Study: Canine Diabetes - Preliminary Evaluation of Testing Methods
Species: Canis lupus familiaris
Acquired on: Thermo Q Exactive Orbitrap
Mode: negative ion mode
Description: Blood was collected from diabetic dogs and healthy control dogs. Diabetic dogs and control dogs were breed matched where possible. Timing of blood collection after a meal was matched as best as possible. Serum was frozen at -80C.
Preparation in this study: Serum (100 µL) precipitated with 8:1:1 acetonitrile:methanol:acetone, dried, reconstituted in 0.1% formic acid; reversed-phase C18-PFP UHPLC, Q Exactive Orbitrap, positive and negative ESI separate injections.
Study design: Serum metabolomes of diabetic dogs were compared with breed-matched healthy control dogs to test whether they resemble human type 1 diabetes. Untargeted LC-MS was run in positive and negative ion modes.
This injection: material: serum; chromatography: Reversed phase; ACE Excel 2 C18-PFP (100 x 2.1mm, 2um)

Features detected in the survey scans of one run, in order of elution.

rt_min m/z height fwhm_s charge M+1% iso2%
10.74 225.1496 1.2e5 4 - - -
10.76 437.2156 2.1e5 4 1 25 -
10.76 405.2048 9.7e4 4 - - -
10.76 241.1445 3.8e4 8 - - -
10.76 195.1025 3.2e4 3 - - -
10.76 499.1860 3.0e4 3 - - -
10.76 427.1869 3.0e4 3 - - -
10.79 146.9661 9.8e4 50 - - -
10.79 270.1136 6.3e4 4 - - -
10.80 146.9386 4.4e5 275 1 2 -
10.80 256.9389 7.7e4 4 - - -
10.80 351.2177 7.2e4 3 - - -
10.80 258.9357 5.0e4 3 - - -
10.80 349.6467 3.4e4 18 - - -
10.82 274.9495 4.0e4 6 - - -
10.83 169.0870 7.2e4 4 - - -
10.85 164.0842 3.3e4 5 - - -
10.85 265.0174 3.1e4 5 1 29 -
10.87 366.1143 4.3e5 4 1 19 -
10.87 229.1445 3.8e5 3 - - -
10.87 315.1176 3.2e5 3 1 14 -
10.87 276.1449 3.2e5 3 - - -
10.87 267.1237 3.0e5 7 1 13 -
10.87 326.1277 1.6e5 3 - - -
10.87 157.0639 1.5e5 3 - - -
10.87 266.1165 1.5e5 3 - - -
10.87 428.0850 1.2e5 4 - - -
10.87 333.1454 1.2e5 3 - - -
10.87 376.0695 1.1e5 4 - - -
10.87 84.0811 1.1e5 3 - - -
10.87 328.1160 9.5e4 3 - - -
10.87 314.1839 7.4e4 3 - - -
10.87 303.1349 6.8e4 3 - - -
10.87 434.1017 5.7e4 4 - - -
10.87 378.0699 5.4e4 3 - - -
10.87 356.0862 5.3e4 4 - - -
10.87 350.0691 5.0e4 3 - - -
10.87 202.0735 4.1e4 4 - - -
10.87 251.1269 3.5e4 5 - - -
10.87 444.0577 3.3e4 3 - - -
10.89 431.2282 4.2e4 3 - - -
10.90 187.1339 1.6e5 4 - - -
10.90 369.1551 9.0e4 4 - - -
10.90 375.1842 4.5e4 11 - - -
10.90 489.1040 3.4e4 3 - - -
10.93 309.1708 7.9e4 4 - - -
10.94 397.2206 3.9e5 4 1 20 -
10.94 365.2098 1.7e5 4 - - -
10.94 459.1915 6.0e4 3 - - -
10.94 367.2067 5.1e4 3 - - -
10.94 84.9903 3.1e4 31 - - -
10.96 94.9247 4.0e4 31 - - -
10.96 203.1289 3.4e4 4 - - -
10.96 144.9433 3.2e4 83 - - -
10.97 197.9631 8.8e4 31 - - -
10.99 229.1444 2.9e5 3 - - -
10.99 129.9758 1.8e5 31 - - -
10.99 121.9441 4.4e4 30 - - -
10.99 251.1269 3.1e4 3 - - -
11.00 556.3256 3.6e5 7 1 26 -
11.00 146.9660 1.2e5 31 - - -
11.00 170.9442 6.7e4 82 - - -
11.00 624.3132 3.2e4 6 - - -
11.02 431.2284 3.3e4 3 - - -
11.03 92.9277 5.6e4 32 - - -
11.03 326.9032 3.3e4 31 - - -
11.04 188.9332 4.6e4 84 - - -
11.06 353.2332 3.8e4 3 - - -
11.06 152.0355 3.3e4 5 - - -
11.07 397.2206 3.9e5 4 1 21 -
11.07 449.2757 3.3e5 4 1 26 5
11.07 365.2099 1.7e5 4 - - -
11.07 439.2468 1.2e5 4 1 27 30
11.07 367.2068 5.6e4 4 - - -
11.07 387.1921 5.5e4 4 - - -
11.07 403.2699 5.4e4 4 1 19 -
11.07 459.1914 5.3e4 4 - - -
11.09 173.1182 3.9e4 13 - - -
11.10 180.0794 9.1e4 4 - - -
11.10 93.0074 8.3e4 130 - - -
11.12 179.0712 1.3e5 4 - - -
11.12 213.1496 4.8e4 4 - - -
11.12 241.1444 3.9e4 7 - - -
11.12 181.0875 3.3e4 5 - - -
11.12 251.1285 3.2e4 4 - - -
11.15 307.1299 2.4e5 3 - - -
11.15 190.0510 9.9e4 3 - - -
11.16 239.0596 2.0e5 4 - - -
11.16 232.9854 1.1e5 4 - - -
11.16 240.0595 3.6e4 3 - - -
11.16 275.0373 3.3e4 5 - - -
11.16 327.2176 3.1e4 4 - - -
11.16 278.9909 2.8e4 4 - - -
11.16 301.1657 2.8e4 4 - - -
11.18 288.1452 3.1e5 4 - - -
11.18 214.0722 1.5e5 4 - - -
11.18 243.1598 3.7e4 4 - - -
11.18 298.9428 3.1e4 7 - - -
11.21 237.0744 1.1e5 4 - - -
11.21 125.0972 6.7e4 4 - - -
11.21 211.1339 4.4e4 4 - - -
11.22 299.1862 3.9e4 5 - - -
11.22 90.9332 3.4e4 23 - - -
11.23 136.9098 4.8e4 84 - - -
11.23 243.1022 3.0e4 4 - - -
11.25 401.1715 3.1e4 4 - - -
11.25 399.2390 2.8e4 3 - - -
11.26 316.9477 5.4e4 32 - - -
11.28 227.1288 4.1e5 3 - - -
11.29 288.1452 2.3e5 3 - - -
11.29 214.0721 1.8e5 3 - - -
11.29 171.0665 1.1e5 4 - - -
11.29 251.1287 6.5e4 3 - - -
11.29 199.0975 6.0e4 5 - - -
11.31 187.1339 3.5e5 4 - - -
11.31 253.1445 5.3e4 3 - - -
11.32 188.9515 8.8e4 5 - - -
11.32 258.9157 8.4e4 83 - - -
11.34 290.1973 1.3e5 15 - - -
11.34 197.0218 9.8e4 31 - - -
11.34 280.1684 4.4e4 13 1 21 -
11.34 272.1866 3.3e4 15 - - -
11.35 229.1443 3.6e4 4 - - -
11.36 88.9877 1.5e5 11 - - -
11.36 136.8946 5.8e4 32 - - -
11.36 238.9316 4.3e4 82 - - -
11.38 119.9470 1.2e5 31 - - -
11.38 98.0245 7.0e4 36 - - -
11.38 145.9417 5.2e4 34 - - -
11.38 152.0354 4.8e4 6 - - -
11.39 215.0327 1.1e5 69 - - -
11.41 221.0820 2.7e5 4 1 12 -
11.42 91.0547 4.3e5 3 - - -
11.42 400.0986 3.8e5 3 - - -
11.42 349.1020 2.0e5 4 - - -
11.42 310.1295 1.9e5 3 - - -
11.42 302.0977 1.6e5 3 - - -
11.42 619.2249 1.2e5 3 - - -
11.42 366.0492 1.1e5 3 - - -
11.42 410.0538 1.1e5 3 - - -
11.42 164.8358 9.7e4 6 - - -
11.42 360.1112 9.6e4 3 - - -
11.42 462.0689 9.5e4 3 - - -
11.42 391.9932 8.7e4 3 - - -
11.42 98.9955 5.4e4 2 - - -
11.42 364.0486 5.0e4 3 - - -
11.43 315.1804 2.2e5 3 - - -
11.45 361.0937 4.5e5 4 1 38 34
11.45 142.0659 4.0e5 2 - - -
11.45 186.0561 3.0e5 3 1 15 -
11.45 349.1401 2.8e5 2 - - -
11.45 401.1103 1.3e5 2 - - -
11.45 451.0656 5.8e4 3 - - -
11.46 433.0927 3.2e5 4 1 23 -
11.46 439.1093 3.1e5 3 - - -
11.46 399.1223 1.6e5 3 - - -
11.46 449.0655 1.0e5 3 - - -
11.46 501.0805 7.4e4 3 - - -
11.46 130.0656 7.1e4 2 - - -
11.46 155.1077 5.4e4 3 - - -
11.50 248.9802 4.4e5 3 - - -
11.50 243.1600 2.9e5 3 - - -
11.50 294.9856 1.6e5 3 - - -
11.50 93.0074 7.8e4 36 - - -
11.52 277.1444 9.6e4 3 - - -
11.52 166.9243 9.5e4 66 - - -
11.52 196.0250 8.1e4 65 - - -
11.52 387.2863 6.2e4 3 - - -
11.52 500.2783 6.0e4 9 1 27 -
11.54 331.2491 8.0e4 3 - - -
11.54 378.9182 3.3e4 66 - - -
11.56 513.2450 5.4e4 3 - - -
11.56 326.9032 3.2e4 90 - - -
11.56 320.8866 3.1e4 41 - - -
11.57 310.9309 7.8e4 68 - - -
11.57 201.1496 6.4e4 4 - - -
11.57 304.9139 5.2e4 35 - - -
11.60 179.0709 4.2e4 6 - - -
11.63 251.0924 6.0e4 3 - - -
11.63 207.1026 6.0e4 4 - - -
11.65 397.2206 2.9e5 5 1 21 -
11.65 253.1445 1.2e5 4 - - -
11.65 365.2099 1.1e5 5 1 20 37
11.65 465.2084 4.4e4 6 - - -
11.65 387.1921 4.3e4 3 - - -
11.65 459.1917 4.0e4 4 1 24 -
11.66 255.1603 6.5e4 5 - - -
11.66 148.0516 4.4e4 42 - - -
11.66 175.0622 2.7e4 39 - - -
11.68 195.9130 7.8e4 4 - - -
11.68 197.9100 6.5e4 4 - - -
11.69 584.3568 8.4e4 5 1 32 -
11.72 207.9311 4.0e4 73 - - -
11.75 445.2961 1.5e5 4 - - -
11.75 199.0192 3.7e4 62 - - -
11.75 335.1865 3.2e4 4 - - -
11.78 311.1864 1.6e5 4 - - -
11.78 193.0868 8.2e4 4 - - -
11.81 325.2020 1.0e5 3 - - -
11.81 164.9570 6.7e4 85 - - -
